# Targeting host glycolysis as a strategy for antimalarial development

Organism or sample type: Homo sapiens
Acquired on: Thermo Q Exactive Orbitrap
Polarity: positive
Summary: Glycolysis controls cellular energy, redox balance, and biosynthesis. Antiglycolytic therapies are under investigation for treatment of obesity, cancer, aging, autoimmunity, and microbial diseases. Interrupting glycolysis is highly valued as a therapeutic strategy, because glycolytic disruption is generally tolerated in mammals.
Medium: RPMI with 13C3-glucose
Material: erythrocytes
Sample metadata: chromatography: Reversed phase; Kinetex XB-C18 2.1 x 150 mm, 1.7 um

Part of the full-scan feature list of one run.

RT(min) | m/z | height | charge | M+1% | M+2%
1.23 | 179.017 | 1.4e7 | 1 | 5 | 9
1.23 | 300.278 | 3.5e6 | 2 | 39 | -
1.23 | 779.519 | 3.2e6 | - | - | -
1.23 | 779.610 | 3.0e6 | - | - | -
1.23 | 366.179 | 2.9e6 | - | - | -
1.23 | 507.354 | 2.8e6 | - | - | -
1.23 | 714.559 | 2.3e6 | 3 | 82 | -
1.23 | 714.476 | 2.1e6 | 2 | 51 | -
1.23 | 779.428 | 1.7e6 | - | - | -
1.23 | 366.012 | 1.5e6 | 2 | 58 | -
1.23 | 142.030 | 1.3e6 | - | - | -
1.23 | 118.976 | 1.3e6 | - | - | -
1.23 | 133.099 | 1.1e6 | - | - | -
1.23 | 614.358 | 1.1e6 | - | - | -
1.23 | 857.671 | 1.1e6 | - | - | -
1.23 | 118.973 | 1.0e6 | - | - | -
1.23 | 439.414 | 9.5e5 | - | - | -
1.23 | 129.013 | 9.4e5 | - | - | -
1.23 | 370.031 | 9.3e5 | - | - | -
1.23 | 439.013 | 7.9e5 | - | - | -
1.23 | 659.825 | 7.2e5 | - | - | -
1.23 | 399.374 | 6.3e5 | - | - | -
1.23 | 445.013 | 4.8e5 | - | - | -
1.23 | 118.066 | 4.7e5 | - | - | -
1.24 | 465.768 | 1.2e6 | 2 | 85 | -
1.24 | 439.213 | 9.6e5 | - | - | -
1.24 | 225.010 | 7.3e5 | - | - | -
1.24 | 209.055 | 6.5e5 | - | - | -
1.24 | 444.612 | 6.5e5 | - | - | -
1.24 | 217.044 | 6.3e5 | - | - | -
1.24 | 261.110 | 5.6e5 | - | - | -
1.24 | 78.014 | 4.7e5 | - | - | -
1.24 | 299.962 | 4.3e5 | - | - | -
1.24 | 277.105 | 4.1e5 | - | - | -
1.25 | 81.018 | 1.8e8 | - | - | -
1.25 | 386.159 | 1.1e6 | - | - | -
1.25 | 522.329 | 4.3e5 | - | - | -
1.25 | 217.105 | 4.2e5 | - | - | -
1.25 | 130.159 | 4.0e5 | - | - | -
1.26 | 414.215 | 1.5e7 | 1 | 21 | 6
1.26 | 398.242 | 8.1e6 | 1 | 23 | -
1.26 | 205.097 | 4.1e6 | 1 | 11 | -
1.26 | 773.494 | 2.7e6 | 1 | 54 | -
1.26 | 138.018 | 1.1e6 | - | - | -
1.26 | 213.142 | 5.5e5 | - | - | -
1.26 | 422.129 | 5.1e5 | - | - | -
1.27 | 79.022 | 4.0e9 | - | - | -
1.27 | 157.035 | 2.2e8 | - | - | -
1.27 | 376.260 | 1.1e7 | 1 | 22 | 4
1.27 | 188.071 | 6.7e6 | 1 | 12 | -
1.27 | 393.286 | 4.1e6 | 1 | 22 | -
1.27 | 158.035 | 4.0e6 | - | - | -
1.27 | 789.468 | 3.6e6 | 1 | 45 | 17
1.27 | 120.048 | 2.9e6 | - | - | -
1.27 | 271.974 | 1.4e6 | - | - | -
1.27 | 523.313 | 8.1e5 | - | - | -
1.27 | 285.100 | 7.4e5 | - | - | -
1.27 | 149.526 | 5.8e5 | - | - | -
1.27 | 391.013 | 4.4e5 | - | - | -
1.27 | 601.158 | 4.2e5 | - | - | -
1.27 | 394.023 | 4.2e5 | - | - | -
1.28 | 82.021 | 5.1e6 | - | - | -
1.28 | 168.020 | 5.4e5 | - | - | -
1.28 | 246.614 | 5.2e5 | - | - | -
1.29 | 144.988 | 7.6e6 | - | - | -
1.29 | 194.962 | 4.4e5 | - | - | -
1.29 | 146.487 | 4.1e5 | - | - | -
1.29 | 176.989 | 4.0e5 | - | - | -
1.29 | 228.539 | 4.0e5 | - | - | -
1.30 | 134.045 | 1.4e7 | - | - | -
1.30 | 393.020 | 3.4e6 | - | - | -
1.30 | 269.968 | 2.0e6 | - | - | -
1.30 | 144.490 | 1.4e6 | - | - | -
1.30 | 191.954 | 1.4e6 | - | - | -
1.30 | 188.027 | 9.1e5 | - | - | -
1.30 | 189.532 | 8.6e5 | - | - | -
1.30 | 83.022 | 7.1e5 | - | - | -
1.30 | 240.556 | 6.4e5 | - | - | -
1.30 | 241.111 | 4.8e5 | - | - | -
1.31 | 79.022 | 4.1e9 | 1 | 0 | 5
1.31 | 80.025 | 9.1e7 | 1 | 11 | -
1.31 | 159.031 | 2.1e7 | 1 | 5 | 3
1.31 | 390.010 | 3.6e6 | - | - | -
1.31 | 193.961 | 1.5e6 | - | - | -
1.31 | 165.501 | 9.1e5 | - | - | -
1.31 | 315.006 | 8.0e5 | - | - | -
1.31 | 311.996 | 7.5e5 | - | - | -
1.31 | 299.979 | 4.2e5 | - | - | -
1.31 | 388.015 | 4.2e5 | - | - | -
1.32 | 155.991 | 8.4e5 | - | - | -
1.32 | 366.179 | 6.6e5 | - | - | -
1.32 | 112.051 | 5.9e5 | - | - | -
1.32 | 158.513 | 5.1e5 | - | - | -
1.32 | 264.968 | 5.1e5 | - | - | -
1.33 | 148.061 | 3.6e7 | 1 | 6 | 1
1.33 | 158.039 | 9.7e6 | 1 | 11 | 10
1.33 | 247.144 | 2.5e6 | - | - | -
1.33 | 137.504 | 1.3e6 | - | - | -
1.33 | 157.042 | 1.2e6 | - | - | -
1.33 | 83.017 | 9.1e5 | - | - | -
1.33 | 366.012 | 7.6e5 | - | - | -
1.33 | 164.967 | 7.1e5 | - | - | -
1.33 | 126.494 | 7.0e5 | - | - | -
1.33 | 176.976 | 6.8e5 | - | - | -
1.33 | 421.317 | 5.7e5 | - | - | -
1.33 | 186.944 | 5.4e5 | - | - | -
1.33 | 161.495 | 5.3e5 | - | - | -
1.33 | 297.963 | 4.6e5 | - | - | -
1.34 | 146.007 | 5.3e6 | - | - | -
1.34 | 157.515 | 2.0e6 | - | - | -
1.34 | 213.963 | 1.9e6 | - | - | -
1.34 | 154.993 | 1.7e6 | - | - | -
1.34 | 145.490 | 9.4e5 | - | - | -
1.34 | 167.499 | 9.1e5 | - | - | -
1.34 | 78.014 | 8.3e5 | - | - | -
1.34 | 147.005 | 7.3e5 | - | - | -
1.34 | 509.297 | 7.2e5 | - | - | -
1.34 | 157.027 | 5.6e5 | - | - | -
1.35 | 137.002 | 1.9e7 | - | - | -
1.35 | 145.988 | 5.3e6 | - | - | -
1.35 | 287.978 | 5.3e6 | - | - | -
1.35 | 176.009 | 3.8e6 | - | - | -
1.35 | 146.986 | 3.3e6 | - | - | -
1.35 | 160.497 | 2.9e6 | - | - | -
1.35 | 138.000 | 2.6e6 | - | - | -
1.35 | 473.120 | 2.3e6 | 1 | 19 | -
1.35 | 184.995 | 1.7e6 | - | - | -
1.35 | 81.015 | 1.2e6 | - | - | -
1.35 | 215.958 | 1.1e6 | - | - | -
1.35 | 79.041 | 1.1e6 | - | - | -
1.35 | 252.108 | 8.6e5 | - | - | -
1.35 | 138.998 | 6.1e5 | - | - | -
1.35 | 196.957 | 4.9e5 | - | - | -
1.35 | 74.097 | 3.9e5 | - | - | -
1.36 | 134.045 | 4.4e7 | 1 | 5 | 1
1.36 | 116.035 | 4.0e6 | - | - | -
1.36 | 228.965 | 1.2e6 | - | - | -
1.36 | 259.984 | 1.1e6 | - | - | -
1.36 | 226.031 | 6.1e5 | - | - | -
1.36 | 163.039 | 5.8e5 | - | - | -
1.36 | 289.974 | 5.6e5 | - | - | -
1.36 | 134.956 | 5.3e5 | - | - | -
1.36 | 295.044 | 5.0e5 | - | - | -
1.36 | 137.501 | 5.0e5 | - | - | -
1.36 | 78.990 | 4.6e5 | - | - | -
1.36 | 431.073 | 4.5e5 | - | - | -
1.36 | 146.490 | 4.0e5 | - | - | -
1.37 | 80.021 | 3.4e7 | - | - | -
1.37 | 144.988 | 1.5e7 | - | - | -
1.37 | 88.040 | 5.9e6 | - | - | -
1.37 | 167.487 | 5.9e6 | - | - | -
1.37 | 74.025 | 2.1e6 | - | - | -
1.37 | 166.502 | 1.7e6 | - | - | -
1.37 | 113.964 | 1.3e6 | - | - | -
1.37 | 65.995 | 1.3e6 | - | - | -
1.37 | 97.995 | 1.2e6 | - | - | -
1.37 | 185.993 | 1.1e6 | - | - | -
1.37 | 191.978 | 1.1e6 | - | - | -
1.37 | 157.041 | 9.6e5 | - | - | -
1.37 | 143.990 | 8.8e5 | - | - | -
1.37 | 177.007 | 7.5e5 | - | - | -
1.37 | 328.020 | 6.6e5 | - | - | -
1.37 | 105.982 | 5.8e5 | - | - | -
1.37 | 148.992 | 5.7e5 | - | - | -
1.37 | 267.978 | 4.5e5 | - | - | -
1.37 | 166.489 | 4.4e5 | - | - | -
1.37 | 262.104 | 4.1e5 | - | - | -
1.38 | 256.960 | 6.8e6 | - | - | -
1.38 | 150.951 | 5.0e6 | - | - | -
1.38 | 209.965 | 3.6e6 | - | - | -
1.38 | 427.095 | 2.3e6 | 1 | 18 | -
1.38 | 342.984 | 1.9e6 | - | - | -
1.38 | 178.946 | 1.9e6 | - | - | -
1.38 | 145.986 | 1.8e6 | - | - | -
1.38 | 212.059 | 6.1e5 | - | - | -
1.38 | 225.030 | 6.0e5 | - | - | -
1.38 | 250.006 | 5.7e5 | - | - | -
1.38 | 265.978 | 5.6e5 | - | - | -
1.38 | 167.988 | 5.0e5 | - | - | -
1.38 | 134.920 | 4.8e5 | - | - | -
1.38 | 191.066 | 4.6e5 | - | - | -
1.38 | 246.932 | 4.3e5 | - | - | -
1.38 | 208.981 | 4.0e5 | - | - | -
1.38 | 197.947 | 3.9e5 | - | - | -
1.38 | 398.008 | 3.9e5 | - | - | -
1.38 | 152.492 | 3.8e5 | - | - | -
1.38 | 254.965 | 3.6e5 | - | - | -
1.39 | 154.487 | 1.1e6 | - | - | -
1.39 | 140.010 | 6.2e5 | - | - | -
1.39 | 219.973 | 4.1e5 | - | - | -
1.39 | 176.511 | 4.0e5 | - | - | -
1.39 | 148.956 | 3.8e5 | - | - | -
1.39 | 288.982 | 3.6e5 | - | - | -
1.40 | 79.022 | 3.5e9 | - | - | -
1.40 | 81.018 | 1.8e8 | - | - | -
1.40 | 230.960 | 4.7e5 | - | - | -
1.40 | 242.984 | 4.7e5 | - | - | -
1.41 | 240.988 | 4.7e6 | - | - | -
1.41 | 301.958 | 4.4e6 | - | - | -
1.41 | 153.489 | 3.8e6 | - | - | -
1.41 | 258.961 | 1.9e6 | - | - | -
1.41 | 162.974 | 1.9e6 | - | - | -
1.41 | 260.956 | 1.0e6 | - | - | -
1.41 | 167.954 | 9.8e5 | - | - | -
1.41 | 172.977 | 7.6e5 | - | - | -
1.41 | 319.002 | 5.6e5 | - | - | -
1.41 | 219.010 | 4.9e5 | - | - | -
1.41 | 129.103 | 4.0e5 | - | - | -
1.41 | 323.945 | 3.5e5 | - | - | -
1.42 | 79.022 | 4.1e9 | - | - | -
1.42 | 274.103 | 9.8e5 | - | - | -
1.42 | 168.485 | 7.8e5 | - | - | -
1.42 | 85.077 | 7.4e5 | - | - | -
1.42 | 185.965 | 6.4e5 | - | - | -
1.42 | 152.952 | 5.9e5 | - | - | -
1.42 | 255.963 | 5.0e5 | - | - | -
1.42 | 157.084 | 4.3e5 | - | - | -
1.42 | 204.000 | 3.5e5 | - | - | -
1.43 | 273.963 | 7.8e6 | 1 | 6 | 16
1.43 | 128.951 | 6.4e5 | - | - | -
1.43 | 168.962 | 6.0e5 | - | - | -
1.43 | 303.953 | 4.5e5 | - | - | -
1.44 | 271.967 | 6.2e5 | - | - | -
1.44 | 180.984 | 6.0e5 | - | - | -
1.44 | 406.005 | 5.8e5 | - | - | -
1.44 | 153.960 | 4.3e5 | - | - | -
1.45 | 88.077 | 1.4e6 | - | - | -
1.45 | 76.040 | 1.0e6 | - | - | -
1.45 | 101.072 | 1.0e6 | - | - | -
1.45 | 76.076 | 8.8e5 | - | - | -
1.45 | 117.103 | 6.4e5 | - | - | -
1.47 | 245.968 | 3.9e6 | - | - | -
1.47 | 212.934 | 4.1e5 | - | - | -
1.47 | 217.015 | 3.5e5 | - | - | -
1.48 | 131.118 | 9.1e6 | - | - | -
1.48 | 157.042 | 8.2e5 | - | - | -
1.48 | 247.964 | 6.8e5 | - | - | -
1.48 | 79.045 | 6.5e5 | - | - | -
1.49 | 327.883 | 3.5e5 | - | - | -
1.50 | 81.015 | 8.7e5 | - | - | -
1.50 | 191.049 | 4.2e5 | - | - | -
1.51 | 79.022 | 3.0e9 | - | - | -
1.53 | 123.056 | 1.1e7 | 1 | 6 | -
1.53 | 149.024 | 2.1e6 | - | - | -
1.54 | 150.059 | 1.9e6 | - | - | -
1.56 | 107.001 | 1.6e6 | - | - | -
1.57 | 127.514 | 4.6e5 | - | - | -
1.59 | 80.021 | 1.9e7 | - | - | -
1.59 | 81.026 | 5.5e6 | - | - | -
1.59 | 137.002 | 4.9e6 | - | - | -
1.59 | 195.949 | 4.7e6 | - | - | -
1.59 | 223.944 | 2.9e6 | 1 | 3 | 6
1.59 | 118.508 | 9.9e5 | - | - | -
1.59 | 116.006 | 7.6e5 | - | - | -
1.59 | 236.975 | 4.2e5 | - | - | -
1.59 | 221.973 | 4.0e5 | - | - | -
1.60 | 79.030 | 1.9e6 | - | - | -
1.60 | 338.102 | 1.7e6 | - | - | -
1.60 | 97.512 | 1.3e6 | - | - | -
1.60 | 88.507 | 1.1e6 | - | - | -
1.61 | 213.959 | 3.6e5 | - | - | -
1.62 | 172.977 | 4.2e5 | - | - | -
1.63 | 79.024 | 1.5e7 | - | - | -
1.63 | 79.020 | 1.5e7 | - | - | -
1.63 | 182.081 | 2.2e6 | 1 | 10 | -
1.63 | 136.076 | 1.0e6 | - | - | -
1.63 | 165.055 | 5.4e5 | - | - | -
1.64 | 132.102 | 1.9e7 | 1 | 7 | -
1.64 | 86.097 | 6.9e6 | 1 | 5 | -
1.64 | 93.038 | 5.9e5 | - | - | -
1.64 | 135.945 | 4.6e5 | - | - | -
1.65 | 81.026 | 4.5e6 | - | - | -
1.66 | 188.071 | 4.5e5 | - | - | -
1.67 | 320.091 | 5.9e6 | 1 | 11 | 5
1.67 | 91.022 | 7.1e5 | - | - | -
1.67 | 354.097 | 3.7e5 | - | - | -
1.67 | 361.002 | 3.6e5 | - | - | -
1.67 | 191.049 | 3.5e5 | - | - | -
1.68 | 81.018 | 1.0e8 | - | - | -
1.68 | 233.059 | 9.5e5 | - | - | -
1.68 | 162.022 | 3.7e5 | - | - | -
1.68 | 346.038 | 3.7e5 | - | - | -
1.70 | 79.022 | 1.8e9 | - | - | -
1.70 | 308.091 | 1.4e8 | 1 | 11 | 4
1.70 | 290.135 | 2.4e6 | 1 | 11 | -
1.70 | 439.017 | 8.5e5 | 1 | 17 | -
1.70 | 146.007 | 5.6e5 | - | - | -
1.70 | 76.022 | 3.7e5 | - | - | -
1.70 | 245.059 | 3.5e5 | - | - | -
1.71 | 615.175 | 2.0e6 | 1 | 23 | 10
1.71 | 179.049 | 2.0e6 | - | - | -
1.72 | 81.018 | 6.6e7 | - | - | -
1.72 | 451.034 | 4.5e5 | - | - | -
1.72 | 346.047 | 4.1e5 | - | - | -
1.72 | 668.086 | 3.9e5 | 1 | 34 | -
1.72 | 291.065 | 3.7e5 | - | - | -
1.73 | 233.982 | 1.5e6 | - | - | -
1.73 | 311.996 | 6.7e5 | - | - | -
1.74 | 114.092 | 2.5e6 | - | - | -
1.74 | 330.073 | 8.7e5 | - | - | -
1.74 | 165.938 | 3.6e5 | - | - | -
1.75 | 113.964 | 2.3e6 | - | - | -
1.75 | 267.970 | 8.2e5 | - | - | -
1.75 | 120.528 | 3.8e5 | - | - | -
1.76 | 149.024 | 4.9e6 | - | - | -
1.77 | 79.022 | 1.5e9 | - | - | -
1.77 | 81.026 | 3.3e6 | - | - | -
1.78 | 128.951 | 2.2e6 | - | - | -
1.79 | 100.076 | 7.3e6 | - | - | -
1.80 | 81.018 | 7.1e7 | - | - | -
1.81 | 109.020 | 8.5e5 | - | - | -
1.83 | 100.015 | 5.7e5 | - | - | -
1.84 | 172.977 | 3.9e5 | - | - | -
1.85 | 113.108 | 2.7e6 | - | - | -
1.86 | 128.951 | 2.6e6 | 1 | 2 | -
1.86 | 332.562 | 3.9e5 | - | - | -
1.89 | 79.022 | 1.2e9 | - | - | -
1.89 | 81.018 | 5.1e7 | - | - | -
1.92 | 113.108 | 2.6e6 | - | - | -
1.92 | 114.092 | 2.2e6 | - | - | -
1.93 | 158.962 | 4.8e6 | - | - | -
1.93 | 128.951 | 2.7e6 | - | - | -
1.93 | 348.071 | 1.2e6 | 1 | 11 | -
1.93 | 251.070 | 6.3e5 | - | - | -
1.93 | 79.013 | 4.4e5 | - | - | -
1.94 | 113.964 | 1.9e6 | - | - | -
1.96 | 79.022 | 9.3e8 | - | - | -
1.98 | 79.022 | 8.4e8 | - | - | -
1.98 | 81.018 | 4.3e7 | - | - | -
1.98 | 128.951 | 2.3e6 | - | - | -
2.00 | 113.964 | 2.2e6 | - | - | -
2.00 | 139.988 | 7.1e5 | - | - | -
2.01 | 149.024 | 3.6e6 | - | - | -
2.01 | 148.977 | 1.5e6 | - | - | -
2.01 | 79.029 | 6.8e5 | - | - | -
2.02 | 81.018 | 3.4e7 | - | - | -
2.02 | 74.061 | 1.0e7 | - | - | -
2.02 | 128.951 | 2.9e6 | - | - | -
2.02 | 114.092 | 2.5e6 | - | - | -
2.02 | 141.959 | 9.9e5 | - | - | -
2.02 | 135.945 | 9.1e5 | - | - | -
2.02 | 115.964 | 6.3e5 | - | - | -
2.02 | 161.970 | 5.3e5 | - | - | -
2.02 | 143.959 | 5.2e5 | - | - | -
2.02 | 163.940 | 4.8e5 | - | - | -
2.06 | 274.092 | 9.1e5 | 1 | 13 | -
2.06 | 100.015 | 5.1e5 | - | - | -
2.07 | 79.022 | 9.0e8 | - | - | -
2.07 | 81.018 | 4.3e7 | - | - | -
2.07 | 157.035 | 1.1e7 | - | - | -
2.07 | 80.021 | 7.3e6 | - | - | -
2.07 | 81.521 | 6.3e5 | - | - | -
2.12 | 154.990 | 5.4e5 | - | - | -
2.13 | 79.022 | 5.2e8 | - | - | -
2.15 | 81.018 | 2.5e7 | - | - | -
2.17 | 79.022 | 4.6e8 | - | - | -
2.20 | 79.022 | 5.8e8 | - | - | -
2.20 | 81.018 | 2.8e7 | - | - | -
2.20 | 149.024 | 6.3e6 | - | - | -
2.20 | 80.021 | 4.8e6 | - | - | -
2.20 | 279.159 | 2.5e6 | 1 | 18 | -
2.21 | 130.050 | 2.8e6 | 1 | 6 | -
2.21 | 70.014 | 9.9e5 | - | - | -
2.21 | 184.986 | 9.4e5 | - | - | -
2.21 | 116.972 | 6.4e5 | - | - | -
2.24 | 79.022 | 4.7e8 | - | - | -
2.24 | 186.981 | 3.9e5 | - | - | -
2.26 | 146.961 | 8.3e5 | - | - | -
2.26 | 125.961 | 4.9e5 | - | - | -
2.30 | 107.951 | 5.8e5 | - | - | -
2.30 | 159.969 | 4.4e5 | - | - | -
2.30 | 156.966 | 3.6e5 | - | - | -
2.32 | 79.024 | 2.6e6 | - | - | -
2.32 | 113.964 | 2.3e6 | - | - | -
2.35 | 81.018 | 1.8e7 | - | - | -
2.38 | 81.018 | 1.8e7 | - | - | -
2.41 | 79.022 | 3.7e8 | - | - | -
2.46 | 81.018 | 1.7e7 | - | - | -
2.46 | 102.034 | 5.7e5 | - | - | -
2.47 | 74.061 | 9.1e6 | - | - | -
2.47 | 100.076 | 9.0e6 | - | - | -
2.47 | 307.083 | 3.9e6 | 2 | 25 | -
2.51 | 79.020 | 2.5e6 | - | - | -
2.59 | 100.076 | 9.8e6 | - | - | -
2.59 | 74.061 | 9.6e6 | - | - | -
2.60 | 171.993 | 7.2e5 | - | - | -
2.60 | 169.977 | 6.9e5 | - | - | -
2.60 | 182.985 | 3.7e5 | - | - | -
2.61 | 111.021 | 6.4e5 | - | - | -
2.68 | 115.965 | 7.2e5 | - | - | -
2.70 | 81.018 | 1.2e7 | - | - | -
2.70 | 210.933 | 5.5e5 | - | - | -
2.71 | 79.022 | 2.7e8 | - | - | -
2.75 | 79.022 | 2.2e8 | - | - | -
2.78 | 100.076 | 9.4e6 | - | - | -
2.78 | 166.086 | 5.0e6 | 1 | 10 | -
2.78 | 120.081 | 4.4e6 | 1 | 11 | -
2.85 | 79.022 | 2.0e8 | - | - | -
2.85 | 74.061 | 1.1e7 | - | - | -
2.88 | 79.022 | 2.0e8 | - | - | -
2.89 | 74.061 | 1.0e7 | - | - | -
2.92 | 81.018 | 9.4e6 | - | - | -
2.94 | 81.018 | 8.3e6 | - | - | -
